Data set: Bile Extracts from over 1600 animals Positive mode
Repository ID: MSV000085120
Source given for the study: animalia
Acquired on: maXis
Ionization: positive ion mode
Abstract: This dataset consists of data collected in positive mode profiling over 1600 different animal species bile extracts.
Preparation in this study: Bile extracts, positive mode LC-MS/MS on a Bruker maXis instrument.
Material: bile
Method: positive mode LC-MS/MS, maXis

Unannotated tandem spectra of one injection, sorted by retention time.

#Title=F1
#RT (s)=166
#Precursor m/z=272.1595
m/e|Abund
272.156|0.13
246.049|0.10
241.130|0.11
240.129|0.84
202.060|0.10
194.103|0.09
172.074|0.14
170.053|0.33
138.063|0.14
131.125|0.13
130.119|1.00
126.064|0.20
115.051|0.13
98.092|0.15

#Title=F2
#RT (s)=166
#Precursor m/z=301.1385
m/e|Abund
257.100|0.19
256.104|0.20
255.111|1.00
240.174|0.42
231.123|0.39
227.077|0.19
223.138|0.20
207.073|0.21
188.163|0.80
185.066|0.20
175.090|0.21
160.128|0.34
151.079|0.19
138.089|0.21

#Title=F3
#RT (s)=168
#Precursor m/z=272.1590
m/e|Abund
272.159|0.08
241.139|0.12
240.134|0.78
211.149|0.08
184.070|0.15
183.141|0.08
170.053|0.33
166.059|0.07
152.074|0.07
138.066|0.15
131.127|0.12
130.120|1.00
115.046|0.18
114.056|0.07

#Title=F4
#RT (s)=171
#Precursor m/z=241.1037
m/e|Abund
239.142|0.17
214.157|0.23
197.126|0.27
196.144|0.60
179.117|0.18
167.108|0.14
139.119|0.16
134.056|0.14
125.106|0.27
115.048|0.36
107.050|0.13
105.072|0.19
100.109|1.00
100.091|0.36

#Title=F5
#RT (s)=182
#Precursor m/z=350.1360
m/e|Abund
273.125|0.07
255.105|0.06
246.111|0.12
217.091|0.07
214.092|0.06
196.130|0.10
190.964|0.06
185.124|0.06
179.124|0.12
178.122|1.00
170.118|0.08
150.092|0.07
137.067|0.07
122.060|0.08

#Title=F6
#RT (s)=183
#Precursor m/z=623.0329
m/e|Abund
623.032|0.96
558.019|0.32
541.007|0.13
540.006|1.00
477.991|0.39
475.995|0.22
457.982|0.07
455.988|0.19
415.973|0.12
413.975|0.12
393.970|0.22
351.962|0.08
331.951|0.10
289.943|0.08

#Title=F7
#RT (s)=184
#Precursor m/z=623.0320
m/e|Abund
623.030|0.95
558.014|0.36
541.010|0.14
540.004|1.00
477.991|0.44
475.993|0.25
457.982|0.07
455.986|0.24
415.971|0.12
413.977|0.17
393.969|0.22
351.957|0.09
331.953|0.13
289.943|0.10

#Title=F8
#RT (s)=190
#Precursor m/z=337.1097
m/e|Abund
299.054|0.22
273.048|0.12
243.042|0.08
223.088|0.10
216.977|1.00
205.076|0.11
204.111|0.09
203.055|0.10
198.970|0.29
193.130|0.08
190.966|0.14
188.086|0.08
180.964|0.09
162.941|0.11

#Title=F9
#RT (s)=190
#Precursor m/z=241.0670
m/e|Abund
234.996|0.07
216.977|1.00
203.080|0.05
198.965|0.35
190.963|0.39
190.939|0.06
180.958|0.18
179.118|0.06
172.949|0.07
162.945|0.20
136.931|0.07
131.081|0.05
118.914|0.09
116.985|0.06

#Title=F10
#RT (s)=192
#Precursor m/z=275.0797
m/e|Abund
273.162|0.41
249.065|0.26
247.081|0.15
233.068|0.15
231.054|0.15
223.084|1.00
217.037|0.09
207.055|0.09
206.974|0.11
205.077|0.70
205.045|0.14
189.000|0.08
187.071|0.09
105.068|0.08

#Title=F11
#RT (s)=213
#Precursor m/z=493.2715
m/e|Abund
493.269|1.00
475.270|0.28
475.232|0.13
368.254|0.28
350.248|0.24
275.178|0.13
251.182|0.13
227.142|0.12
211.142|0.14
209.128|0.13
208.061|0.15
185.132|0.13
177.096|0.13
126.019|0.24

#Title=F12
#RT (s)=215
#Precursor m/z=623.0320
m/e|Abund
623.030|0.99
558.018|0.34
541.011|0.13
540.005|1.00
477.988|0.41
475.996|0.22
457.986|0.09
455.987|0.19
421.232|0.21
415.971|0.14
413.977|0.17
393.969|0.19
351.957|0.08
331.953|0.11

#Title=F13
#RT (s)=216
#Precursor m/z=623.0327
m/e|Abund
623.031|1.00
558.014|0.35
541.010|0.13
540.006|0.97
477.988|0.37
475.991|0.19
457.979|0.05
455.986|0.20
415.970|0.14
413.976|0.12
393.970|0.22
351.961|0.08
331.951|0.09
289.943|0.07

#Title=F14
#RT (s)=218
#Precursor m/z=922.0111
m/e|Abund
922.015|1.00
790.013|0.03
636.346|0.02
480.273|0.05
478.252|0.03
463.268|0.05
462.265|0.13
391.163|0.02
377.182|0.02
366.236|0.02
365.233|0.08
337.257|0.05
299.118|0.03
269.189|0.03

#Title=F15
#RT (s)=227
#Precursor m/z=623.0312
m/e|Abund
623.031|1.00
558.017|0.34
541.009|0.12
540.006|0.96
477.988|0.38
475.992|0.22
457.984|0.06
455.987|0.18
415.971|0.14
413.976|0.14
393.969|0.23
351.959|0.09
331.951|0.11
289.941|0.06

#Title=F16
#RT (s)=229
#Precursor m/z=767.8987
m/e|Abund
513.271|0.12
512.267|0.40
495.259|0.17
494.255|0.56
480.278|0.06
478.245|0.10
477.247|0.28
476.245|1.00
462.266|0.22
458.233|0.08
352.235|0.08
351.231|0.25
333.220|0.25
209.130|0.16

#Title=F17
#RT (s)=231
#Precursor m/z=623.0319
m/e|Abund
623.031|1.00
558.018|0.34
541.011|0.14
540.005|0.97
477.989|0.42
475.994|0.23
457.984|0.07
455.986|0.20
415.972|0.15
413.976|0.16
393.970|0.25
351.960|0.09
331.954|0.12
289.942|0.08

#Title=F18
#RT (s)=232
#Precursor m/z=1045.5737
m/e|Abund
536.262|0.17
532.292|0.43
516.294|0.17
515.286|0.28
514.283|0.89
498.287|0.30
497.277|0.17
496.271|0.66
480.274|0.37
479.265|0.26
478.260|1.00
462.265|0.64
460.249|0.51
255.211|0.18

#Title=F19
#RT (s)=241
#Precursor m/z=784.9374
m/e|Abund
540.284|0.09
539.283|0.28
538.281|1.00
520.267|0.19
516.297|0.08
502.262|0.10
499.291|0.09
498.284|0.22
481.281|0.10
480.280|0.33
464.269|0.11
463.272|0.28
462.266|0.99
337.249|0.18

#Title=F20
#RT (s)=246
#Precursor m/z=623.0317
m/e|Abund
623.032|0.99
558.019|0.34
541.009|0.12
540.007|1.00
477.989|0.36
475.991|0.23
457.982|0.07
455.988|0.22
415.974|0.14
413.976|0.14
393.970|0.24
351.958|0.07
331.953|0.12
289.943|0.06

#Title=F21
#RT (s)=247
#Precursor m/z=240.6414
m/e|Abund
237.164|0.16
225.164|0.12
213.162|0.15
209.131|0.10
199.146|0.14
197.130|0.16
185.129|0.13
159.117|0.09
157.098|0.12
145.098|0.16
131.081|0.13
126.021|1.00
119.086|0.11
108.010|0.16

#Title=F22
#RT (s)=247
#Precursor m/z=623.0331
m/e|Abund
623.032|1.00
558.018|0.32
541.012|0.15
540.006|1.00
477.988|0.38
475.992|0.22
457.988|0.06
455.988|0.19
415.972|0.13
413.978|0.15
393.970|0.22
351.959|0.09
331.952|0.11
289.944|0.06

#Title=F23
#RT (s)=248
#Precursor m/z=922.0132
m/e|Abund
922.015|1.00
790.004|0.02
677.969|0.02
498.287|0.03
481.276|0.02
480.281|0.07
464.272|0.03
463.271|0.07
462.264|0.20
462.144|0.01
338.258|0.01
337.258|0.05
337.225|0.02
319.203|0.01

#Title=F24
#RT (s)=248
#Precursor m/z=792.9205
m/e|Abund
554.246|0.08
538.280|0.09
518.230|0.06
516.307|0.05
500.214|0.08
499.291|0.06
498.287|0.16
481.279|0.10
480.276|0.40
464.266|0.15
463.267|0.34
462.266|1.00
338.253|0.05
337.254|0.20

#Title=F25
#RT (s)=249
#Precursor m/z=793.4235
m/e|Abund
554.246|0.06
538.279|0.12
516.284|0.04
500.216|0.13
499.299|0.05
498.287|0.13
481.280|0.12
480.277|0.34
464.267|0.10
463.268|0.31
462.266|1.00
338.254|0.06
337.252|0.19
319.244|0.04

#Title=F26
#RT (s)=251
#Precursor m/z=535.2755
m/e|Abund
520.270|0.14
502.263|0.16
500.215|0.16
484.252|0.22
480.277|0.13
464.266|0.11
463.268|0.33
462.267|1.00
413.265|0.14
395.255|0.12
338.252|0.14
337.251|0.43
319.238|0.10
148.001|0.20

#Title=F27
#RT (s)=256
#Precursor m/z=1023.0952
m/e|Abund
518.297|0.08
517.301|0.28
516.297|1.00
500.288|0.04
499.289|0.10
498.286|0.36
481.280|0.08
480.276|0.19
462.263|0.10
257.226|0.11

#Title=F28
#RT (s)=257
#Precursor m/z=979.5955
m/e|Abund
517.296|0.29
516.299|1.00
499.293|0.15
498.287|0.68
481.281|0.26
480.278|0.93
464.296|0.21
463.269|0.26
462.265|0.88
446.286|0.12
337.250|0.18
257.223|0.71
255.212|0.15
196.026|0.29

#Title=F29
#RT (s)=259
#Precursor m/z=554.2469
m/e|Abund
554.245|1.00
537.240|0.04
536.242|0.14
512.241|0.06
363.272|0.03
269.993|0.08
260.011|0.03
244.062|0.07
241.998|0.12
241.119|0.03
239.137|0.03
227.181|0.03
177.126|0.03
143.074|0.03

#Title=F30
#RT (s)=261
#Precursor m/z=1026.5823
m/e|Abund
517.301|0.06
516.297|1.00
499.290|0.04
498.287|0.49
481.281|0.04
480.277|0.58
463.266|0.04
462.266|0.50
337.250|0.06
285.257|0.03
257.225|0.38
255.210|0.06
224.057|0.05
196.026|0.17

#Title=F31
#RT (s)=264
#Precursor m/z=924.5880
m/e|Abund
923.017|0.24
922.013|1.00
517.304|0.28
516.299|0.90
499.284|0.16
498.288|0.61
481.281|0.24
480.277|0.90
463.270|0.23
462.266|0.93
337.252|0.13
258.228|0.18
257.225|0.80
196.025|0.36

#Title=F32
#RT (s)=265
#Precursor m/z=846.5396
m/e|Abund
517.300|0.19
516.298|0.75
499.290|0.16
498.287|0.52
481.279|0.24
480.276|0.82
463.269|0.27
462.266|1.00
337.250|0.22
258.228|0.18
257.225|0.89
255.210|0.19
224.058|0.10
196.026|0.45

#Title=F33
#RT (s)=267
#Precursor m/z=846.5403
m/e|Abund
517.304|0.16
516.297|0.54
499.291|0.15
498.284|0.39
481.278|0.19
480.276|0.66
463.269|0.28
462.267|1.00
337.251|0.20
258.229|0.17
257.225|0.78
255.210|0.17
224.057|0.09
196.025|0.42

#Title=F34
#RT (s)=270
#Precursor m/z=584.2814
m/e|Abund
307.225|0.34
293.210|0.11
275.193|0.11
226.149|0.12
225.148|0.74
194.125|0.13
193.120|1.00
187.133|0.24
174.119|0.08
173.116|0.72
155.105|0.26
139.109|0.15
112.039|0.08
109.100|0.14

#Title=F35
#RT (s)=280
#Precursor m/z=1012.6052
m/e|Abund
522.284|0.09
516.298|0.20
499.286|0.05
498.286|0.20
482.296|0.15
481.267|0.08
480.279|0.30
466.287|0.08
465.283|0.26
464.281|1.00
463.274|0.15
462.269|0.68
337.251|0.08
257.226|0.09

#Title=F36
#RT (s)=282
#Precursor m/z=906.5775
m/e|Abund
500.304|0.11
482.293|0.14
466.283|0.07
465.286|0.29
464.282|1.00
409.312|0.05
408.309|0.20
391.302|0.06
390.297|0.19
373.290|0.06
372.288|0.23
354.277|0.14
339.266|0.05
257.224|0.16

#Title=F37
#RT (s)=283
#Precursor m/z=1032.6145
m/e|Abund
501.307|0.08
500.304|0.28
483.295|0.09
482.292|0.24
466.282|0.08
465.284|0.30
464.282|1.00
343.261|0.04

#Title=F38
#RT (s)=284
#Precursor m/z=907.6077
m/e|Abund
500.302|0.12
483.300|0.05
482.290|0.12
466.289|0.08
465.285|0.28
464.281|1.00
408.308|0.17
390.299|0.16
373.289|0.07
372.287|0.29
355.286|0.06
354.277|0.20
339.262|0.05
257.225|0.19

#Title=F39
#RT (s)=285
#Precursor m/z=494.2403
m/e|Abund
325.251|0.57
307.235|0.24
293.208|0.62
281.226|0.32
275.199|0.61
248.131|0.26
232.098|0.32
223.132|0.43
194.010|1.00
193.122|0.43
177.125|0.45
166.074|0.24
159.117|0.22
151.112|0.29

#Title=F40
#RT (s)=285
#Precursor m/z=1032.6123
m/e|Abund
522.287|0.04
501.301|0.08
500.302|0.27
483.294|0.07
482.290|0.24
466.285|0.09
465.284|0.29
464.281|1.00
343.261|0.04
339.269|0.03

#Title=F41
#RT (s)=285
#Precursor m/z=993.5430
m/e|Abund
500.305|0.08
494.243|0.04
483.290|0.04
482.294|0.15
466.285|0.06
465.282|0.22
464.280|1.00
462.213|0.03
339.268|0.06
293.208|0.07

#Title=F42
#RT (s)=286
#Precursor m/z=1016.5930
m/e|Abund
522.285|0.14
516.296|0.09
504.274|0.05
501.306|0.05
500.303|0.23
498.289|0.10
483.293|0.08
482.290|0.25
480.277|0.14
466.285|0.10
465.284|0.30
464.281|1.00
463.268|0.08
462.266|0.31

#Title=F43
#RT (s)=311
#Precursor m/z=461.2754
m/e|Abund
308.228|0.06
307.224|0.17
293.211|0.10
275.194|0.07
247.205|0.03
223.132|0.03
193.120|0.07
181.120|0.03
173.115|0.04
163.110|0.04
145.100|0.04
138.042|0.06
137.044|1.00
109.101|0.04

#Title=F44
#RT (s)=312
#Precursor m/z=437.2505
m/e|Abund
437.249|1.00
435.242|0.08
434.239|0.03
419.228|0.05
406.235|0.03
339.220|0.03
325.255|0.03
295.145|0.03
253.194|0.03
219.111|0.03
209.128|0.03
187.119|0.03
123.119|0.03
95.080|0.03

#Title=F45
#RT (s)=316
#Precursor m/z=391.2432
m/e|Abund
391.240|1.00
376.258|0.11
356.286|0.13
339.265|0.14
298.275|0.20
215.174|0.12
189.161|0.12
175.149|0.15
161.131|0.12
159.116|0.18
147.118|0.14
119.084|0.15
107.084|0.14
100.075|0.12

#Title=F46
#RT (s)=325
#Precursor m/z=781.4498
m/e|Abund
439.199|0.05
438.195|0.27
437.191|1.00
368.246|0.05
367.244|0.21
184.072|0.14

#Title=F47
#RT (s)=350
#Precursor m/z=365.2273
m/e|Abund
365.227|1.00
363.212|0.11
215.145|0.07
189.125|0.07
187.140|0.07
177.092|0.07
163.042|0.11
151.074|0.06
145.097|0.07
145.067|0.07
143.082|0.11
117.066|0.08
105.067|0.12
95.082|0.09

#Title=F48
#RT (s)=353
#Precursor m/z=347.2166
m/e|Abund
347.214|1.00
215.142|0.17
191.145|0.14
191.105|0.12
187.109|0.11
183.116|0.11
173.092|0.15
161.098|0.14
159.080|0.11
147.078|0.16
145.062|0.12
131.082|0.13
129.068|0.11
121.065|0.13

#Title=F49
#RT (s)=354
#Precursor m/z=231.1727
m/e|Abund
162.097|0.11
161.094|0.70
147.115|0.10
146.068|0.24
145.061|0.26
133.096|0.39
133.066|0.12
131.081|0.12
121.061|0.15
119.084|0.27
117.067|0.15
115.052|0.11
107.082|0.17
105.068|1.00

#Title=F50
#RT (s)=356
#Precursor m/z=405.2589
m/e|Abund
405.258|1.00
403.237|0.22
374.227|0.11
335.163|0.11
307.223|0.13
241.184|0.13
241.150|0.11
175.152|0.10
157.105|0.12
145.104|0.13
137.098|0.15
135.110|0.12
133.098|0.11
121.092|0.10

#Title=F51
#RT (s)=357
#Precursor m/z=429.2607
m/e|Abund
429.260|1.00
427.257|0.17
411.317|0.23
409.299|0.13
255.211|0.15
225.123|0.15
157.100|0.17
151.076|0.23
147.080|0.12
145.099|0.27
135.117|0.13
133.094|0.16
107.082|0.16
95.077|0.14

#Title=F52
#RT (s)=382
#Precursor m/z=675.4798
m/e|Abund
352.252|0.04
351.247|0.28
350.236|0.19
349.232|1.00
347.217|0.11

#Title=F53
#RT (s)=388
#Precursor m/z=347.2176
m/e|Abund
347.217|1.00
317.217|0.03
279.219|0.02
219.136|0.02
179.142|0.02
175.082|0.03
173.111|0.02
165.128|0.03
163.068|0.02
110.106|0.02
107.043|0.03
105.064|0.03
103.043|0.02
95.088|0.03

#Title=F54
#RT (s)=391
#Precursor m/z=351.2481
m/e|Abund
351.247|1.00
349.228|0.23
264.264|0.08
223.132|0.09
203.103|0.06
195.096|0.18
184.071|0.15
167.068|0.06
161.095|0.05
147.115|0.05
129.066|0.05
117.071|0.05
107.082|0.05
105.066|0.05

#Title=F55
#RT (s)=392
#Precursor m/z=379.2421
m/e|Abund
379.242|1.00
377.229|0.55
361.216|0.03
348.216|0.03
347.210|0.12
277.111|0.03
233.185|0.03
231.170|0.09
202.102|0.03
175.109|0.16
161.095|0.24
157.099|0.04
143.082|0.03
95.082|0.03

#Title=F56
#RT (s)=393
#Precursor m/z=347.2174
m/e|Abund
347.218|1.00
345.205|0.04
329.205|0.05
316.215|0.04
279.214|0.04
271.129|0.04
189.120|0.05
183.120|0.04
159.100|0.04
141.126|0.05
123.115|0.04
109.099|0.08
107.082|0.08
95.090|0.06

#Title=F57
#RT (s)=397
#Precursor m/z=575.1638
m/e|Abund
575.162|0.35
426.152|0.06
425.156|0.26
424.152|1.00

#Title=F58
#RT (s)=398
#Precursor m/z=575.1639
m/e|Abund
575.163|0.33
465.053|0.09
426.167|0.21
425.155|0.28
424.155|1.00
314.044|0.10
274.053|0.05
246.059|0.09
203.065|0.04

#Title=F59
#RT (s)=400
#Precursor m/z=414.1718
m/e|Abund
397.163|0.03
396.160|0.13
264.166|0.17
263.162|1.00
245.153|0.13
193.085|0.04
189.090|0.04
175.074|0.12

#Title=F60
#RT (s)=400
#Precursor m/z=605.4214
m/e|Abund
605.424|1.00
603.165|0.04
587.159|0.04
560.168|0.07
559.164|0.12
543.177|0.03
541.154|0.05
478.328|0.04
408.164|0.06
337.200|0.04
324.065|0.12
315.158|0.16
281.144|0.04
184.074|0.03
